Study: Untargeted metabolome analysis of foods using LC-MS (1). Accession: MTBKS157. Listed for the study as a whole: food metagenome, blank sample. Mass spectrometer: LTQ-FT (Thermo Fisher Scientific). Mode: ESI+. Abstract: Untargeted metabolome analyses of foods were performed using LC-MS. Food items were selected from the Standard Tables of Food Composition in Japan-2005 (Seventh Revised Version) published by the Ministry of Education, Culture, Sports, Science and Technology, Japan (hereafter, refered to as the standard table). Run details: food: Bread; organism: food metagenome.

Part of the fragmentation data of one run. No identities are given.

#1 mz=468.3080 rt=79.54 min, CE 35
dominant (50-100%): [450.3740]
intermediate (15-50%): [183.9987]

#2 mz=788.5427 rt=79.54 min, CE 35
dominant (50-100%): [603.5117]

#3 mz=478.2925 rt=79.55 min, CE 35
dominant (50-100%): [338.2867]
intermediate (15-50%): [337.2327]
minor (0-15%): [461.2104]

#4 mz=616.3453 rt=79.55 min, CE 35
dominant (50-100%): [532.2922 / 598.2466]
intermediate (15-50%): [580.2658]
minor (0-15%): [514.4051 / 562.3097]

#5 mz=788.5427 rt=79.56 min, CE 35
dominant (50-100%): [603.5511 / 604.5371]
minor (0-15%): [771.2831]

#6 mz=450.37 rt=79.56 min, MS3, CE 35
dominant (50-100%): [391.3011]
minor (0-15%): [162.8689]

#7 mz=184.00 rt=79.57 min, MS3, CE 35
dominant (50-100%): [85.9509 / 124.9266]
minor (0-15%): [166.0800]

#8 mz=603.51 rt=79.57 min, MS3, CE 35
dominant (50-100%): [265.1077]
intermediate (15-50%): [246.9691 / 263.2389 / 285.4428 / 339.4844 / 387.4083]
minor (0-15%): [215.0482 / 235.1494 / 267.0215 / 279.2704 / 403.8080 / 511.3565]

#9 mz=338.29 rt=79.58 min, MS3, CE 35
dominant (50-100%): [264.3340]
intermediate (15-50%): [109.1566 / 110.0845 / 133.9927 / 137.0913 / 147.1565 / 163.1793 / 167.1920 / 177.9877 / 189.9202 / 246.1512]
minor (0-15%): [106.0515 / 106.9602 / 121.0930 / 138.3038 / 151.0282 / 154.1106 / 168.0720 / 175.8682 / 180.1135 / 204.3475 / 244.2809]

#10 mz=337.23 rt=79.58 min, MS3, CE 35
dominant (50-100%): [175.2116 / 263.3865]
intermediate (15-50%): [121.4192 / 129.1263 / 133.0719 / 139.0904 / 148.9198 / 161.0700 / 165.1224 / 189.2410 / 219.3008 / 223.2600 / 245.4230]
minor (0-15%): [123.2898 / 124.2219 / 136.9557 / 163.3644 / 173.3377 / 190.0238 / 195.1554 / 319.4619]

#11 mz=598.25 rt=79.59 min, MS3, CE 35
dominant (50-100%): [532.2514 / 580.3312]
intermediate (15-50%): [514.3607 / 562.1594]

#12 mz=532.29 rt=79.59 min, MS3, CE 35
dominant (50-100%): [514.4504]
intermediate (15-50%): [220.0685 / 313.3799]

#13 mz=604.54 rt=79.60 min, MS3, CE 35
dominant (50-100%): [246.3301 / 248.4080 / 263.3004 / 265.0202 / 266.9897 / 335.4483 / 451.3110 / 547.5291]
intermediate (15-50%): [192.2830 / 193.1269 / 201.2204 / 237.2283 / 245.3266 / 266.1077 / 268.3603 / 303.3694 / 319.2844 / 325.2393 / 411.4928 / 420.5256 / 511.6226 / 530.5086]

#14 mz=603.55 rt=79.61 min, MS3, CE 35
dominant (50-100%): [247.0848]
intermediate (15-50%): [547.4542]
minor (0-15%): [225.7817 / 239.6157 / 262.9578]

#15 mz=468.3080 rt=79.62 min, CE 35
dominant (50-100%): [450.4031]
intermediate (15-50%): [184.0720]

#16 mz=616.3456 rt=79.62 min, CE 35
dominant (50-100%): [532.2962 / 598.2311]
intermediate (15-50%): [580.2106]
minor (0-15%): [514.4091 / 562.2309]

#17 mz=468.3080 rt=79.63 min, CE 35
dominant (50-100%): [451.3825]
intermediate (15-50%): [183.9746 / 450.5151]

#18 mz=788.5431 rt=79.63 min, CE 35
dominant (50-100%): [603.6431 / 604.5797]

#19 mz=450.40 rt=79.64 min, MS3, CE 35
dominant (50-100%): [391.2554]
minor (0-15%): [255.2783]

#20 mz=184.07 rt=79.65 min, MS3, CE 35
dominant (50-100%): [86.0413 / 124.8427]
intermediate (15-50%): [59.9039]
minor (0-15%): [71.0071 / 165.8335 / 168.3889]

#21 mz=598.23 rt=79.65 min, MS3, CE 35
dominant (50-100%): [532.2908 / 580.1915]
intermediate (15-50%): [514.3555 / 562.2249]

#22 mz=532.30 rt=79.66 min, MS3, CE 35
dominant (50-100%): [514.3383]
intermediate (15-50%): [220.0359 / 313.3277]

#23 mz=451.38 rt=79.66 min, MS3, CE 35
dominant (50-100%): [392.3055]
intermediate (15-50%): [391.2101]

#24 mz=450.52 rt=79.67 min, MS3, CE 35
dominant (50-100%): [391.2490 / 392.3078]
minor (0-15%): [163.0392]

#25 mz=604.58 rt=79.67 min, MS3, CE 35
dominant (50-100%): [263.3754 / 265.4984 / 320.2042 / 335.4649 / 530.8414]
intermediate (15-50%): [245.4573 / 247.3653 / 260.7506 / 266.4935 / 267.1475 / 285.3405 / 341.3956 / 342.3690 / 351.4020]

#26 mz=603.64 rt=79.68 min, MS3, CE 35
dominant (50-100%): [191.0536 / 263.1767 / 265.1606]
intermediate (15-50%): [185.2895 / 245.3044 / 266.4222 / 267.2983 / 301.0825 / 302.3355 / 319.3618]
minor (0-15%): [247.1499 / 323.4689 / 547.3834 / 548.1736]

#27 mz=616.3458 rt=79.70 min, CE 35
dominant (50-100%): [532.2593 / 580.2028 / 598.2224]
intermediate (15-50%): [562.2280]
minor (0-15%): [514.4479]

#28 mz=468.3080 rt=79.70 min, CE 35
dominant (50-100%): [450.3590]
intermediate (15-50%): [184.0645 / 451.3967]

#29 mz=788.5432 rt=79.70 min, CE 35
dominant (50-100%): [603.5638 / 604.5441]

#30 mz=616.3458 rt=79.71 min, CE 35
dominant (50-100%): [533.3295 / 598.2047 / 599.3298]
intermediate (15-50%): [532.3032 / 580.2879 / 581.3057]
minor (0-15%): [514.5108 / 515.3045 / 562.3098 / 563.2492]
